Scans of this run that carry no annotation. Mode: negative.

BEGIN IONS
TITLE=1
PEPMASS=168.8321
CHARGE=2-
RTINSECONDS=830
168.8323 100
126.9036 2
125.0971 1
78.4967 1
90.8941 1
107.8445 1
92.8882 1
133.4620 1
53.0891 1
109.0750 1
55.1278 1
51.3497 1
96.0843 1
52.8721 1
52.5299 1
70.1166 1
67.0033 1
END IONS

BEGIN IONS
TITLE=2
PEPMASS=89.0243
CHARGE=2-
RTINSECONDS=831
89.0243 100
71.0134 2
87.0086 2
END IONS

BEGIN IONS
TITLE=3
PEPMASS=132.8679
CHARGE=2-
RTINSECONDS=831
132.8679 100
END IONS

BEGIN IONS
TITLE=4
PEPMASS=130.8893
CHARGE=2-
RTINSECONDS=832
130.8893 100
87.0450 13
113.0244 1
END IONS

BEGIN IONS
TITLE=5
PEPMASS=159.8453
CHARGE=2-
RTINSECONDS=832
159.8452 100
160.8421 7
END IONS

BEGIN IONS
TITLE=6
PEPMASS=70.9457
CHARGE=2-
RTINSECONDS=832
70.9456 100
52.2198 46
51.1241 46
67.7623 45
60.7075 43
56.7297 42
56.2892 41
END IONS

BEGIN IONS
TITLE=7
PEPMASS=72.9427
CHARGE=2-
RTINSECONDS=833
72.9426 100
85.1319 65
55.0064 59
64.9706 51
63.0406 48
END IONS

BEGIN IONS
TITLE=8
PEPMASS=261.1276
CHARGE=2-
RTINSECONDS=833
213.1246 100
261.1278 96
169.1348 43
148.0438 36
155.1190 23
130.0873 17
217.1383 15
249.7400 2
207.1845 2
239.4892 2
108.9286 2
107.2569 2
END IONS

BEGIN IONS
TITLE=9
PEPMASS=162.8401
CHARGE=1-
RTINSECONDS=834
162.8391 100
119.0502 1
END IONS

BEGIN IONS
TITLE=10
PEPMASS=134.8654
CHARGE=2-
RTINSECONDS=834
134.8654 100
134.8946 7
135.0314 1
END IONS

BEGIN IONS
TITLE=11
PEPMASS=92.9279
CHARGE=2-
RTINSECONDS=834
92.9279 100
93.0345 5
END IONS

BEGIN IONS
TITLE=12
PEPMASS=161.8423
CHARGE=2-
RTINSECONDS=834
161.8424 100
119.0363 2
END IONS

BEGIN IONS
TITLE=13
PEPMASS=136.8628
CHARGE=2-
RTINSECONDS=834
136.8629 100
93.0345 2
END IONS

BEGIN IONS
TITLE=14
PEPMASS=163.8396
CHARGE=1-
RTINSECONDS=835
163.8398 100
END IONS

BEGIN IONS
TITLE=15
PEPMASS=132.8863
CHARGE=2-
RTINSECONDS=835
132.8679 100
132.8864 13
END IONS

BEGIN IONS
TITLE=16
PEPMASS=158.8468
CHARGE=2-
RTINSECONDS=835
158.8468 100
97.0658 9
115.0765 8
116.9285 2
59.0132 1
101.2241 1
136.1216 1
163.7125 1
65.6987 1
83.0500 1
55.9248 1
53.6097 1
125.9483 1
108.0905 1
87.1996 1
55.0898 1
82.5999 1
END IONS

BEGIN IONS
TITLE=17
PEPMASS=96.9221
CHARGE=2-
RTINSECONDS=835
96.9221 100
78.9588 34
79.9570 2
90.9026 2
73.9014 2
99.9004 2
81.2914 2
56.1368 2
50.4998 2
56.3876 2
69.5530 2
70.0701 2
END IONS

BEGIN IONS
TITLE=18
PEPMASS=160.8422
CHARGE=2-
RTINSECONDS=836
160.8422 100
END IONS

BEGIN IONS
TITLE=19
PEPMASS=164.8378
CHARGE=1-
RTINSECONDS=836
164.8381 100
END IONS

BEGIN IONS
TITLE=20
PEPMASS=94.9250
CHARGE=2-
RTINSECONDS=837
94.9250 100
79.9571 4
76.9697 1
END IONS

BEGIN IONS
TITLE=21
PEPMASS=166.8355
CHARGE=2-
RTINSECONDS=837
166.8357 100
148.9733 5
END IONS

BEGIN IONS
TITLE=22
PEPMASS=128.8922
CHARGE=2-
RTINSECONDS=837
128.8923 100
85.0293 8
59.0133 1
111.0452 1
101.0245 1
85.0656 1
END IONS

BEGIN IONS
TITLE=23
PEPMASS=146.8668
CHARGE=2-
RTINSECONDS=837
146.8669 100
85.0292 1
74.9398 1
129.0193 1
100.3451 1
99.5111 1
152.6287 1
END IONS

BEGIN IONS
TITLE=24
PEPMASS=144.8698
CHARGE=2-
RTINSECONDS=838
144.8698 100
83.0500 8
101.0608 7
72.9427 4
74.9398 2
91.6337 1
59.0133 1
99.0816 1
99.0450 1
103.8669 1
135.8692 1
127.6181 1
END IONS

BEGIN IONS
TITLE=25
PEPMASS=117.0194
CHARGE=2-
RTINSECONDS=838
73.0291 100
117.0194 30
99.0088 11
59.0133 5
END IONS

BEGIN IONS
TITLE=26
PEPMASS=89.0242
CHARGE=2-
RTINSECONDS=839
89.0243 100
71.0134 2
87.0086 2
END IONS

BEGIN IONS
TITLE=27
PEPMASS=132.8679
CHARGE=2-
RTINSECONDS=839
132.8679 100
132.8864 15
END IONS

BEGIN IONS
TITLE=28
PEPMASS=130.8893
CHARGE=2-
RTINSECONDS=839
130.8893 100
87.0450 9
113.0244 1
END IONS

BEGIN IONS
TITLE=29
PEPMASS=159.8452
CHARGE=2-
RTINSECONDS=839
159.8452 100
160.8421 5
END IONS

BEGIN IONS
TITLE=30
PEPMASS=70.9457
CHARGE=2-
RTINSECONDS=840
70.9456 100
89.3633 52
87.3086 50
66.7434 50
61.8740 49
58.6976 49
81.0723 48
86.4606 48
73.2770 48
51.5874 47
62.8905 46
56.7424 45
62.5451 41
END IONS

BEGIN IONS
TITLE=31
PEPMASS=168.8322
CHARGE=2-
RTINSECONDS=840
168.8323 100
126.9035 4
150.9699 1
112.3602 1
148.9893 1
125.0968 1
107.4627 1
108.0469 1
85.0686 1
69.6487 1
104.6904 1
130.1810 1
98.8604 1
69.7716 1
END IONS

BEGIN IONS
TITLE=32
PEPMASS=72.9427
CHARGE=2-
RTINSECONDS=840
72.9427 100
61.7463 49
80.1497 46
53.1637 42
80.0368 41
58.6551 40
END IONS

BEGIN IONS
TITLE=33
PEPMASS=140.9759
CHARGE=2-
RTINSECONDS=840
70.9456 100
122.9758 30
59.0132 9
87.9724 9
94.9807 4
74.1572 2
79.9572 2
END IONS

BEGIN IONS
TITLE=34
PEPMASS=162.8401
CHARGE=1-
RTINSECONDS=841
162.8391 100
END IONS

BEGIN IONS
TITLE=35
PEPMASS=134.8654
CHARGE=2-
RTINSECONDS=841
134.8654 100
134.8946 4
135.0316 1
END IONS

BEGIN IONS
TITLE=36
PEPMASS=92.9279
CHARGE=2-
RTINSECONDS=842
92.9279 100
93.0345 3
END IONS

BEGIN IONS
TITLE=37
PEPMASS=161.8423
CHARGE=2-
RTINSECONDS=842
161.8424 100
119.0364 1
END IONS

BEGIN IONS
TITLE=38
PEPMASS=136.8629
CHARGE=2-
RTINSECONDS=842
136.8628 100
93.0345 3
END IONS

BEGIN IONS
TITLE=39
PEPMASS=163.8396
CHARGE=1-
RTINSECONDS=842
163.8398 100
147.0452 20
72.0087 6
91.0551 1
END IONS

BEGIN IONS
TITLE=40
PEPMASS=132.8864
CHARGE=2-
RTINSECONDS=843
132.8679 100
132.8864 16
END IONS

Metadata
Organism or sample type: Mus musculus
Instrument: Thermo Exactive Plus Orbitrap
Genotype: wild type
Material: bone marrow-derived macrophages
Time: 9 h
Method: HILIC, negative mode
Treatment: cystine starvation plus LPS
Sample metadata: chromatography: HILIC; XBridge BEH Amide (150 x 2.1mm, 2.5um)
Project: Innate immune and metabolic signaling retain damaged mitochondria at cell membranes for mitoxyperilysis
